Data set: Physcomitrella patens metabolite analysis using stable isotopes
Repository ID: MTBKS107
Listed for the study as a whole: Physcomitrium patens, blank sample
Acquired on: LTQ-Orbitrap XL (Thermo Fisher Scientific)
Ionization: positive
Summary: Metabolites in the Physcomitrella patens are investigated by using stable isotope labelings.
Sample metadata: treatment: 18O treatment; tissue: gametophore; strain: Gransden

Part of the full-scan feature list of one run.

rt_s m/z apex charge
1316 276.144 8.2e4 1
1316 652.411 2.2e4 1
1319 391.160 3.7e4 1
1319 623.260 2.2e4 1
1319 621.256 1.9e4 1
1319 505.276 1.5e4 -
1319 318.191 1.4e4 -
1321 167.013 3.0e4 -
1321 428.212 2.3e4 -
1321 649.250 1.6e4 -
1321 304.273 1.5e4 1
1324 436.342 4.2e4 1
1324 651.266 3.0e4 1
1326 262.129 8.5e4 1
1326 111.020 6.6e4 -
1326 206.066 5.0e4 -
1326 184.986 2.4e4 -
1326 112.018 2.0e4 -
1326 184.961 1.7e4 -
1326 147.138 1.5e4 -
1329 288.290 9.1e4 1
1329 290.294 3.0e4 -
1329 799.330 2.8e4 1
1329 797.325 2.4e4 1
1329 803.338 1.4e4 1
1331 462.198 1.7e4 1
1334 359.172 1.0e5 1
1334 231.051 9.4e4 -
1334 791.383 7.1e4 -
1334 361.176 6.4e4 1
1334 440.251 5.5e4 -
1334 449.112 5.3e4 -
1334 789.379 5.1e4 -
1334 448.104 4.5e4 -
1334 417.175 4.2e4 1
1334 442.255 3.1e4 -
1334 445.172 3.0e4 1
1334 451.117 2.8e4 -
1334 419.179 2.7e4 -
1334 450.109 2.6e4 -
